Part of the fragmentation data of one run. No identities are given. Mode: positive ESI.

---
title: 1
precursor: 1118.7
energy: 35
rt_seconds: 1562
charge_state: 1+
x: [647.8,736.4,794.6,956.3,1084.2,1086.6,1098.6,1100.6]
intensity: [18,53,41,80,14,86,39,100]

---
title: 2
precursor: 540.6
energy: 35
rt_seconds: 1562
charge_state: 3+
x: [180.1,187.2,197.5,310.0,341.2,405.6,443.2,458.6,471.2,472.2,483.7,485.0,495.4,496.5,497.1,512.5,522.5,523.3,672.3,728.2]
intensity: [14,25,74,13,33,69,9,23,15,53,58,33,19,20,100,35,68,31,68,83]

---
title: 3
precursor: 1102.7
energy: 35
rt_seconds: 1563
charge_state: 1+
x: [339.2,357.1,372.2,391.3,485.3,486.2,487.3,504.2,598.4,607.3,608.1,632.3,647.3,648.2,665.3,666.3,746.4,891.5,892.3,893.2,970.4,971.6,989.6,1043.4,1044.4,1083.6,1084.6]
intensity: [8,4,5,5,24,15,4,5,3,8,5,3,31,21,100,72,3,4,15,4,3,8,5,9,13,16,34]

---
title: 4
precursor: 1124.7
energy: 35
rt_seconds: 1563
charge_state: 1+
x: [994.6,995.6,1038.7,1065.7,1066.6,1096.7,1105.7,1106.7]
intensity: [8,6,4,100,94,3,23,26]

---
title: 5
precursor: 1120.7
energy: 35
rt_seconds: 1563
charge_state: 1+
x: [542.0,563.2,675.9,722.6,739.9,765.8,778.6,779.2,790.1,791.6,828.4,836.5,859.8,870.2,879.4,926.8,940.9,964.6,975.7,990.0,991.5,994.8,1007.6,1010.6,1023.8,1062.7,1093.6,1102.4]
intensity: [17,30,60,18,32,29,20,26,32,22,40,19,17,45,66,18,27,37,19,17,18,17,41,28,44,31,100,52]

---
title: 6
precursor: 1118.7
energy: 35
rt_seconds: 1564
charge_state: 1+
x: [487.2,614.2,641.3,750.3,793.7,905.7,956.5,996.8,1020.7,1079.7]
intensity: [10,9,17,6,20,11,8,100,23,22]

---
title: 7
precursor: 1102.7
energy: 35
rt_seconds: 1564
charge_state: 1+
x: [339.3,391.3,485.3,486.3,487.2,504.2,598.4,607.3,608.2,632.3,633.0,647.3,648.4,665.2,666.2,746.2,834.4,891.6,892.4,893.5,971.6,988.5,989.5,1043.3,1044.5,1083.6,1084.7]
intensity: [9,4,24,19,6,5,3,10,4,5,3,30,18,100,62,4,4,9,13,5,5,4,5,14,15,19,36]

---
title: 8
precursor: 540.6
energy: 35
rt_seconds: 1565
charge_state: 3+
x: [268.1,318.3,323.3,324.9,327.2,339.0,372.3,374.4,405.2,423.4,450.7,462.2,495.2,497.5,522.2,523.5,681.3,736.5]
intensity: [7,29,12,88,11,29,18,6,27,9,15,14,8,34,100,21,18,43]

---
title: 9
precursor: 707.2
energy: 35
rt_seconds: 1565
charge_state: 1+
x: [207.1,249.3,321.1,339.1,351.0,369.0,545.2,688.5]
intensity: [27,3,4,64,6,100,4,3]

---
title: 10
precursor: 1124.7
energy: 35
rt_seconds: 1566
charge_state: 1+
x: [994.7,995.6,1037.6,1038.7,1065.7,1066.6,1105.7,1106.6]
intensity: [4,6,3,4,81,100,21,25]

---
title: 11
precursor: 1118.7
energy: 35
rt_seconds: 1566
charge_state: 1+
x: [515.0,615.7,665.3,696.0,750.0,751.3,764.1,938.8,1010.6,1064.0,1100.7]
intensity: [11,12,12,30,11,24,69,64,100,12,16]

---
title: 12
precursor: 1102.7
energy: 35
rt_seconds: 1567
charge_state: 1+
x: [339.2,391.2,485.2,486.2,504.3,607.3,608.4,632.3,647.3,648.4,665.3,666.4,730.6,745.3,746.4,834.0,874.6,891.4,892.5,893.4,970.5,971.4,989.5,1043.5,1044.4,1074.0,1083.6,1084.7]
intensity: [10,5,30,24,5,9,5,4,32,27,100,67,3,5,3,3,4,7,11,4,4,6,4,9,18,5,19,36]

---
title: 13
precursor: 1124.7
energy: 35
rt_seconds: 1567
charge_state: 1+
x: [994.6,995.7,1037.7,1065.7,1066.6,1095.6,1096.6,1105.7,1106.7]
intensity: [8,6,4,100,86,4,4,23,22]

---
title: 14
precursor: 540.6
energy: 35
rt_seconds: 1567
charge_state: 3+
x: [172.3,273.1,295.9,346.3,355.6,395.4,398.3,398.9,406.9,419.0,440.4,481.4,482.9,489.3,497.1,522.3,523.1,736.2]
intensity: [6,13,22,40,12,18,14,5,22,8,18,36,12,43,13,100,21,37]

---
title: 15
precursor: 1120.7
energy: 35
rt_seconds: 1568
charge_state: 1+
x: [548.3,593.5,609.4,738.7,778.0,784.4,789.8,808.6,838.2,852.3,877.7,879.1,890.1,897.3,920.8,958.1,990.2,994.5,1007.8,1010.5,1014.5,1024.3,1075.3,1083.6,1088.4,1102.3]
intensity: [8,13,21,9,14,16,17,16,13,27,22,31,32,33,30,23,51,31,11,100,54,23,17,5,17,15]

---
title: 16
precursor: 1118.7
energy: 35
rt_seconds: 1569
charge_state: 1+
x: [520.2,535.0,625.4,630.2,751.2,763.4,826.3,956.5,974.5,988.7,1008.7,1082.5,1100.3]
intensity: [63,29,43,71,84,56,92,95,100,28,83,54,50]

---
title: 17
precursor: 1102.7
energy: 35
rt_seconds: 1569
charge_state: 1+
x: [339.2,357.2,372.2,485.3,486.4,487.4,504.3,514.3,536.4,598.2,607.2,608.3,633.3,647.3,648.3,665.3,666.3,891.3,892.6,970.4,971.5,988.6,989.5,1043.5,1044.4,1074.6,1083.5,1084.6]
intensity: [7,4,4,20,19,3,5,3,3,3,12,6,3,35,25,100,68,5,12,5,8,3,3,8,19,4,19,33]

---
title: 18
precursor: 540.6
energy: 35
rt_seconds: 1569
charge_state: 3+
x: [222.1,227.0,252.0,253.2,321.8,332.3,341.1,361.1,387.9,402.0,423.5,443.5,471.3,472.0,475.9,480.0,482.5,504.2,511.3,512.1,516.7,522.2,523.0,644.4,736.6]
intensity: [4,12,4,12,11,5,13,9,8,21,7,11,21,9,44,6,7,14,4,17,18,100,11,22,38]

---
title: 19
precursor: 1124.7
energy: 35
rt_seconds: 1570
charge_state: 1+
x: [994.6,995.6,1037.7,1038.7,1065.7,1066.6,1095.6,1096.7,1105.7,1106.7]
intensity: [7,7,3,3,86,100,4,4,20,25]

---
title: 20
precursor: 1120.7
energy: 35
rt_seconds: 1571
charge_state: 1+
x: [360.4,454.0,487.2,685.9,716.6,742.6,766.1,778.7,781.5,860.3,870.2,877.8,890.0,923.0,940.2,957.6,958.7,964.9,966.7,990.3,1007.8,1010.7,1017.6,1066.8,1084.2,1088.4,1093.5,1102.7]
intensity: [16,23,19,10,15,24,72,31,18,21,8,50,48,12,14,24,12,10,18,100,22,39,13,12,17,23,23,30]

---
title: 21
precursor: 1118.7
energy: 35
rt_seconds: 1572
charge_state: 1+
x: [537.0,571.8,680.6,776.2,881.8,938.0,1002.3,1054.7,1055.7,1066.3,1100.1]
intensity: [76,91,81,24,77,100,52,80,83,39,15]

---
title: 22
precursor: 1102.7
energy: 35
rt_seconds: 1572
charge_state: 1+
x: [339.2,372.1,485.3,486.3,487.3,504.2,598.5,607.3,632.3,647.2,648.3,665.3,666.3,891.4,892.4,970.4,971.5,1043.4,1044.5,1073.6,1083.7,1084.7]
intensity: [4,4,22,19,3,4,4,10,3,29,14,100,38,9,12,4,5,14,13,3,20,24]

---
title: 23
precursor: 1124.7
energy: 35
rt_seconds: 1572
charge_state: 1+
x: [994.6,995.7,1038.6,1065.6,1066.6,1096.7,1105.7,1106.8]
intensity: [4,6,4,50,100,3,14,23]

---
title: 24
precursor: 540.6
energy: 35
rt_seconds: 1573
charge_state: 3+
x: [268.0,327.4,340.2,379.0,407.0,434.9,460.0,522.5,523.2,524.3,679.7,736.8]
intensity: [23,11,6,10,22,11,21,100,23,23,53,73]

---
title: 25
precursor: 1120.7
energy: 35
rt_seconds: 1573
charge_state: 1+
x: [405.6,427.3,437.5,450.7,499.3,651.2,729.8,762.3,765.7,819.5,835.4,837.9,839.6,879.5,890.1,900.0,912.6,940.4,948.6,977.0,989.5,990.2,1007.7,1040.3,1062.7,1082.2,1090.6,1093.8]
intensity: [23,9,22,8,25,16,31,21,43,34,20,48,36,58,26,10,22,100,23,16,77,34,71,35,37,29,16,97]

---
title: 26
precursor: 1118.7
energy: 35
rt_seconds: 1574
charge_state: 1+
x: [425.3,445.0,802.5,841.4,921.3,938.6,985.6,996.8,1090.6,1091.6]
intensity: [17,21,9,34,100,27,6,16,8,19]

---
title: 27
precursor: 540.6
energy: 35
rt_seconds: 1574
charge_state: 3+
x: [255.2,377.0,425.3,483.4,491.7,497.7,501.1,504.4,522.4,523.3,525.9,679.7,736.5,1221.3,1222.3]
intensity: [3,4,3,6,8,9,5,3,7,6,10,8,100,10,7]

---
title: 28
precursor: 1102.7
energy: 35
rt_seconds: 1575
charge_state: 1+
x: [339.2,340.1,372.2,485.3,486.2,487.3,505.3,599.4,607.4,608.3,632.5,647.3,648.3,665.2,666.4,891.4,892.4,893.5,970.7,971.6,988.9,1043.4,1044.5,1074.6,1083.7,1084.6]
intensity: [10,3,4,24,21,5,3,4,9,12,3,30,26,92,100,7,17,5,3,7,4,9,21,4,14,44]

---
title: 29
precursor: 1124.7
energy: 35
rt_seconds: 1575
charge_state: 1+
x: [994.5,995.7,1037.8,1038.7,1065.7,1066.7,1095.7,1096.6,1105.7,1106.7]
intensity: [7,8,4,4,91,100,3,4,20,24]

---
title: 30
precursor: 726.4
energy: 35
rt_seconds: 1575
x: [206.1,254.3,317.1,377.6,385.2,510.1,514.1,517.2,526.4,536.6,538.4,554.8,563.5,564.4,587.9,601.6,608.2,608.9,609.6,627.6,628.5,656.7,663.7,681.0,698.5,707.4,708.3,726.5]
intensity: [13,28,13,20,33,13,17,27,15,26,20,41,31,70,29,16,16,27,27,83,72,30,23,52,23,17,100,24]

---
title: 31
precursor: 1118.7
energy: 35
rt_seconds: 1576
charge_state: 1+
x: [354.4,515.0,526.2,794.7,825.6,829.9,840.3,878.0,954.4,956.2]
intensity: [81,40,67,52,53,28,87,17,45,100]

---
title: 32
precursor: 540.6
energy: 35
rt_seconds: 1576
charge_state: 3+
x: [373.0,379.1,399.6,447.3,452.7,456.3,468.3,471.6,480.4,482.1,484.7,490.0,491.0,497.7,509.7,511.9,517.1,522.2,523.2,524.4,526.5,627.3,680.4,728.6,736.2,737.0,738.0,937.5]
intensity: [6,6,4,11,11,14,15,4,13,18,7,7,15,17,17,7,22,8,38,7,17,9,30,15,71,100,8,5]

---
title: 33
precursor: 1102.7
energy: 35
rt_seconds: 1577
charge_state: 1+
x: [339.2,485.3,486.2,504.3,607.3,632.3,647.3,648.3,665.3,666.3,745.3,891.6,892.4,970.5,971.6,1043.4,1044.5,1073.6,1074.5,1083.6,1084.6]
intensity: [6,22,14,7,8,3,31,13,100,39,4,7,11,5,5,13,10,3,3,19,29]

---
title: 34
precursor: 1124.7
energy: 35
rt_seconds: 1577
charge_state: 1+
x: [994.6,995.7,1065.7,1066.6,1096.8,1105.7,1106.7]
intensity: [6,7,70,100,3,16,25]

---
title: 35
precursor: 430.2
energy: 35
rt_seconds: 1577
x: [127.1,137.1,145.1,161.2,187.2,189.2,207.1,212.0,213.2,227.2,231.0,245.2,248.1,249.1,255.1,266.0,273.2,291.3,359.0,376.5,377.2,395.0]
intensity: [9,8,4,10,6,73,20,3,4,4,100,4,26,10,31,26,61,3,27,6,58,10]

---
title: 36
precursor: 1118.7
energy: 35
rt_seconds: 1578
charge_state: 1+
x: [324.4,732.0,746.4,811.2,820.9,852.2,935.2,962.9,971.0,997.4,1034.2,1048.7,1091.6]
intensity: [32,59,25,70,100,33,42,77,87,35,19,72,40]

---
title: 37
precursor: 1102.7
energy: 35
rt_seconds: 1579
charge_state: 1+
x: [339.2,357.2,485.3,486.3,487.1,504.3,536.1,598.5,607.3,608.4,637.2,647.3,648.3,665.2,666.3,834.3,892.4,893.4,970.5,971.5,1043.5,1044.4,1083.6,1084.6]
intensity: [8,4,24,19,3,4,3,3,11,6,3,32,17,100,54,6,10,7,6,6,13,12,22,39]

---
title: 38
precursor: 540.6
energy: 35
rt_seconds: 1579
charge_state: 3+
x: [214.0,232.9,293.3,294.2,299.0,307.3,329.2,368.1,377.9,399.7,405.4,407.0,426.6,443.2,451.2,459.4,464.1,471.7,483.5,489.5,493.9,496.0,497.6,508.2,513.3,522.5,523.2,674.5]
intensity: [19,30,79,14,13,22,41,30,55,11,11,17,22,37,8,10,19,14,16,33,19,14,18,54,39,100,15,57]

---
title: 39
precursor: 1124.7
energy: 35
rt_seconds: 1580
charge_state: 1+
x: [994.6,995.7,1038.6,1065.7,1066.7,1096.8,1105.6,1106.7]
intensity: [6,7,4,76,100,4,17,27]

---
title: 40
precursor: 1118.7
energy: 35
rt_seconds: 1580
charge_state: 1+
x: [339.2,419.1,559.3,619.4,626.5,713.7,751.1,794.3,809.3,963.6,1070.3,1076.1]
intensity: [24,26,12,100,26,16,11,38,7,44,76,17]

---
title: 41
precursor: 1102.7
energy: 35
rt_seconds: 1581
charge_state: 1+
x: [339.2,485.4,486.3,487.5,504.3,607.2,608.3,647.3,648.3,665.3,666.3,745.3,834.4,891.4,892.4,970.6,971.5,988.8,1043.5,1044.5,1083.5,1084.5]
intensity: [6,23,16,3,4,9,4,33,16,100,43,4,3,7,9,7,5,4,17,9,19,26]

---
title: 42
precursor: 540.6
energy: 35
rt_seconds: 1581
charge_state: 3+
x: [268.0,274.3,285.1,294.1,327.1,329.1,339.4,377.5,378.2,412.2,424.2,443.2,450.2,458.3,459.5,466.2,472.0,482.2,483.0,485.3,496.1,497.2,512.2,519.6,522.2,523.2,525.5,1153.3]
intensity: [29,39,24,19,33,12,16,47,17,15,16,58,56,58,21,26,22,29,46,21,100,75,34,34,32,54,27,34]

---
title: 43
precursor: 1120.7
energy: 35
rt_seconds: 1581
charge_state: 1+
x: [395.0,516.3,704.4,777.6,782.7,829.4,835.5,836.2,863.9,878.2,879.5,894.3,898.2,912.3,946.3,949.0,958.4,964.6,970.1,973.7,990.1,1007.7,1010.9,1048.7,1049.7,1088.0,1093.7,1102.3]
intensity: [18,7,17,5,7,7,8,9,11,6,20,6,17,14,17,4,4,23,15,8,100,15,6,16,7,15,31,15]

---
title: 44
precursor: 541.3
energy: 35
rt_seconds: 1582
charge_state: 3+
x: [327.2,485.7,491.5,509.7,523.0,523.9,524.9,582.5,736.7,737.5,739.1,995.6]
intensity: [6,8,12,20,5,3,5,4,100,20,3,4]

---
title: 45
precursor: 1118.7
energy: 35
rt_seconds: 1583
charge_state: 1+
x: [602.2,668.2,750.4,776.3,822.4,829.5,984.4,986.8,987.5,1094.1,1100.8]
intensity: [5,6,4,10,6,24,9,8,47,100,26]

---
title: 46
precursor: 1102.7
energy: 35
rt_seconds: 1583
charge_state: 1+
x: [339.3,372.2,391.3,485.3,486.3,487.2,504.3,514.3,598.3,607.3,608.4,647.3,648.3,665.3,666.2,745.8,834.4,891.4,892.4,893.4,970.4,971.5,988.7,989.5,1043.5,1044.5,1083.6,1084.6]
intensity: [6,4,4,22,15,4,6,4,4,10,4,33,14,100,46,3,4,7,12,4,7,5,4,4,14,13,26,28]

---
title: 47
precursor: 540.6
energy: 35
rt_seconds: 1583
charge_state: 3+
x: [199.2,249.0,267.1,329.3,388.3,422.6,424.4,427.4,429.4,455.7,459.1,487.0,491.5,495.0,498.3,510.2,512.0,521.4,523.2,525.8,626.2,736.6,740.7]
intensity: [8,5,3,7,10,12,4,5,5,6,6,11,15,7,5,3,4,10,39,41,16,100,9]

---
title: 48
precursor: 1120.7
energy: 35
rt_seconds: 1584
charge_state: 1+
x: [363.4,651.7,741.9,762.2,838.0,862.6,863.7,864.6,877.9,879.3,894.7,897.7,909.6,912.1,958.2,961.4,963.8,967.8,972.2,985.8,990.1,1007.5,1062.9,1074.7,1077.9,1079.2,1088.0,1093.7]
intensity: [9,32,10,8,25,21,9,8,23,15,17,17,14,16,47,28,13,8,10,22,100,82,38,14,15,15,9,79]

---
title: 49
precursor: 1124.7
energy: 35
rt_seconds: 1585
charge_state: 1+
x: [994.6,995.6,1038.6,1065.7,1066.6,1095.7,1096.7,1105.7,1106.7]
intensity: [7,7,3,85,100,4,4,18,28]

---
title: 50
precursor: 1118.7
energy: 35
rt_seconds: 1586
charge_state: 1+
x: [519.3,541.2,580.3,667.4,750.4,765.7,971.4,987.5,989.4,1060.4,1082.9]
intensity: [46,34,32,35,35,100,38,71,61,33,51]

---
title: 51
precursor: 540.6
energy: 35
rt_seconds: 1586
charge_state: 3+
x: [194.2,227.1,294.1,299.2,366.4,367.0,381.4,396.2,405.6,417.5,448.2,456.8,461.7,466.4,476.2,480.8,495.9,512.0,522.4,523.2,524.8,558.8,736.3]
intensity: [15,4,13,6,9,5,4,14,12,8,10,39,24,22,28,6,37,37,28,71,36,24,100]

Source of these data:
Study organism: Brassica oleracea var. capitata
MS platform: LTQ-FT (Thermo Fisher Scientific)
Sample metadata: organism: Brassica oleracea var. capitata; cultivar: YR Seisyun; tissue: leaf
Title: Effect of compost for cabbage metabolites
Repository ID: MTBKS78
